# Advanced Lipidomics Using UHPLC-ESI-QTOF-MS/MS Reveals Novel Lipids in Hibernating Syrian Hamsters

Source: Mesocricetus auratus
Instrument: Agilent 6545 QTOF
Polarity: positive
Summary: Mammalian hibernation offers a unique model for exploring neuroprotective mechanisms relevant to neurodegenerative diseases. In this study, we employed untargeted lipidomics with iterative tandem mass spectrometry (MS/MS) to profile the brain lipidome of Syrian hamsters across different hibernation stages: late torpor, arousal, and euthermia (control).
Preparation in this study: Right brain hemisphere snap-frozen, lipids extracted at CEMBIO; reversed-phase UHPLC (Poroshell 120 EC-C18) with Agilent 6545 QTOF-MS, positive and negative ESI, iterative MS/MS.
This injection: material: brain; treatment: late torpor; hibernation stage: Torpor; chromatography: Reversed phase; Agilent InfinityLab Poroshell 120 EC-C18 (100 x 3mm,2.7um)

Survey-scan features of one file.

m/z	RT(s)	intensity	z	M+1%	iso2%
788.517	605	5.2e3	1	42	-
744.554	606	5.4e4	1	42	11
515.413	607	1.1e4	1	37	11
766.535	607	8.9e3	1	49	-
573.466	608	5.4e4	1	35	10
532.439	609	1.7e4	-	-	-
610.588	611	9.1e3	1	40	9
802.606	611	4.7e3	1	46	15
423.336	611	4.3e3	1	24	-
768.555	612	3.6e5	1	43	9
790.537	612	5.7e4	1	40	-
826.607	612	4.2e4	1	45	12
812.518	612	2.2e4	1	48	12
844.653	612	7.8e3	1	47	16
395.305	612	5.6e3	1	23	9
443.305	612	4.9e3	1	33	-
429.289	612	4.1e3	1	33	-
894.520	612	4.0e3	1	56	21
409.321	613	4.9e3	1	30	13
788.671	615	5.1e3	1	48	-
810.681	616	9.5e3	1	47	16
832.661	617	4.9e3	1	50	16
752.600	617	4.0e3	1	47	14
748.585	627	9.8e3	1	43	11
718.574	627	6.8e3	1	48	-
794.569	627	4.1e3	1	51	-
128.954	631	6.0e3	-	-	-
802.676	637	6.6e3	1	57	16
774.601	649	1.7e4	1	49	15
774.541	649	5.0e3	1	46	-
752.559	650	2.5e4	1	47	13
720.590	650	1.1e4	1	46	10
776.559	658	8.9e4	1	47	-
798.540	658	1.7e4	1	46	-
820.522	658	7.7e3	1	54	-
836.619	661	5.7e3	1	50	-
812.616	662	4.5e3	1	60	18
658.539	665	4.9e3	1	46	14
822.537	666	4.3e3	1	53	20
746.606	667	4.6e4	1	41	11
778.574	667	4.0e4	1	49	13
800.555	667	9.4e3	1	45	22
702.543	668	3.4e4	1	42	-
724.524	668	8.2e3	1	42	11
746.507	669	3.8e3	1	56	-
812.697	669	3.6e3	1	60	-
794.612	674	1.1e5	1	42	10
772.629	674	4.3e4	1	48	12
754.619	674	3.0e4	1	45	12
794.571	674	2.5e4	1	47	15
816.552	674	5.6e3	1	50	-
830.682	676	2.3e4	1	46	14
780.635	677	1.9e4	1	47	14
696.650	677	1.2e4	1	51	12
395.305	677	6.1e3	1	24	9
409.321	677	5.8e3	1	27	-
423.336	677	4.9e3	-	-	-
838.631	677	4.2e3	1	51	20
820.628	678	1.1e5	1	43	11
856.698	678	3.0e4	1	48	14
750.541	678	2.9e4	1	49	-
786.612	678	2.6e4	1	48	-
798.645	678	2.5e4	1	45	15
772.522	678	1.3e4	1	44	-
443.305	678	4.9e3	1	35	-
836.603	678	4.4e3	-	-	-
429.289	678	4.2e3	1	27	-
457.321	678	3.9e3	-	-	-
728.560	679	1.6e5	1	40	9
810.611	679	2.1e4	1	47	-
704.553	679	3.8e3	1	36	-
752.560	680	1.8e5	1	42	9
774.541	680	3.9e4	1	46	-
796.523	680	1.4e4	1	45	-
624.606	681	2.4e6	1	40	7
566.552	681	3.5e5	1	34	6
588.534	681	2.6e5	1	34	6
548.541	681	2.0e5	1	33	6
1154.076	681	2.8e4	1	82	29
604.506	681	1.4e4	1	38	14
634.541	684	1.9e4	1	41	11
675.567	684	3.9e3	1	56	-
655.470	684	3.6e3	1	44	22
759.638	685	9.5e4	1	43	10
639.496	685	1.4e4	1	43	10
781.624	685	1.2e4	1	46	-
800.557	686	3.9e3	-	-	-
762.603	687	9.1e5	1	43	9
820.654	687	2.0e5	1	44	10
784.583	687	5.3e4	1	43	10
838.632	687	3.0e4	1	48	13
798.645	687	1.4e4	1	51	-
667.646	687	6.9e3	1	58	-
785.652	687	6.4e3	1	49	15
866.586	687	5.9e3	1	48	21
780.633	688	9.9e3	-	-	-
896.684	688	6.6e3	1	58	23
856.698	688	5.1e3	1	48	-
824.661	689	1.3e4	1	51	15
806.648	689	9.0e3	1	50	17
882.714	689	5.7e3	1	53	18
660.556	690	2.0e4	1	42	10
665.512	690	1.4e4	1	46	10
701.582	690	6.9e3	1	36	-
681.485	690	4.6e3	1	44	-
570.457	690	4.1e3	-	-	-
778.617	691	3.3e4	1	47	-
814.688	691	1.8e4	1	46	-
756.634	691	1.5e4	1	54	15
770.569	691	4.9e3	1	48	-
796.586	692	9.3e4	1	46	12
818.568	692	2.3e4	1	44	-
804.628	692	2.0e4	-	-	-
828.692	692	1.4e4	1	49	14
854.638	692	1.3e4	1	49	14
840.703	692	1.1e4	1	56	18
811.683	692	7.7e3	-	-	-
782.649	692	7.2e3	1	72	-
720.554	692	5.2e3	-	-	-
952.612	692	5.0e3	1	49	-
788.619	693	2.4e6	1	47	11
846.672	693	8.3e5	1	51	12
810.600	693	2.1e5	1	43	9
650.620	693	5.2e4	1	43	10
826.572	693	1.3e4	1	46	15
892.601	693	1.2e4	1	48	17
592.566	693	8.3e3	1	45	12
840.549	693	7.7e3	1	53	-
614.548	693	6.7e3	1	47	13
895.576	693	6.6e3	1	48	16
811.101	693	6.3e3	1	21	-
568.335	693	5.6e3	1	29	-
574.554	693	4.5e3	1	45	-
814.632	695	7.5e4	1	46	12
872.685	695	1.9e4	1	52	14
796.627	696	8.2e4	1	43	10
774.645	696	4.1e4	1	55	15
758.221	696	1.3e4	1	66	52
799.247	696	1.2e4	1	71	63
832.698	696	8.7e3	1	49	-
836.614	696	5.7e3	1	54	-
746.570	697	9.1e4	1	37	10
768.551	697	2.1e4	1	48	-
790.534	697	9.5e3	1	48	13
805.631	697	9.0e3	1	24	-
739.569	697	7.2e3	1	50	-
734.612	697	4.1e3	1	40	-
822.643	698	2.6e4	1	49	-
800.660	698	1.3e4	1	69	30
391.284	698	6.3e3	1	29	-
716.557	698	3.9e3	1	47	-
858.713	698	3.9e3	1	52	-
936.617	698	3.7e3	-	-	-
772.585	699	3.0e4	1	44	12
830.645	699	1.9e4	1	50	16
626.619	699	1.6e4	1	41	-
778.574	699	1.3e4	1	48	-
754.574	699	1.2e4	1	49	-
866.719	699	8.9e3	1	54	-
794.567	699	8.8e3	1	50	-
1262.371	699	7.1e3	1	105	76
844.697	699	6.9e3	1	58	-
1261.370	699	5.4e3	-	-	-
444.379	699	5.2e3	1	30	-
568.564	699	5.2e3	1	46	-
800.556	699	4.4e3	1	60	-
776.557	699	4.4e3	1	51	-
449.338	699	4.2e3	1	30	-
816.548	699	4.0e3	1	55	-
834.644	700	7.7e4	1	49	13
808.628	700	4.3e4	1	50	-
812.661	700	2.7e4	1	48	-
794.650	700	1.8e4	1	51	-
786.645	700	1.5e4	1	50	-
768.635	700	1.2e4	1	62	18
870.714	700	1.1e4	1	58	-
844.606	700	6.0e3	1	53	-
850.616	700	3.6e3	1	63	-
830.707	701	1.2e4	-	-	-
765.582	701	1.0e4	1	46	15
852.690	701	5.9e3	1	56	18
371.317	701	5.1e3	1	25	-
430.389	701	5.0e3	-	-	-
760.628	701	4.8e3	-	-	-
742.576	701	3.9e3	1	45	29
954.627	701	3.6e3	-	-	-
368.425	702	1.6e4	-	-	-
761.652	702	1.1e4	1	42	-
482.405	702	6.8e3	-	-	-
623.620	703	3.9e4	1	40	9
565.566	703	9.2e3	1	38	-
781.634	703	9.2e3	-	-	-
816.704	703	7.3e3	-	-	-
848.659	703	4.4e3	-	-	-
369.384	703	3.9e3	-	-	-
394.352	703	3.8e3	-	-	-
627.492	703	3.7e3	-	-	-
638.619	704	2.2e4	1	47	-
758.650	704	1.1e4	1	46	-
805.679	704	5.3e3	1	58	-
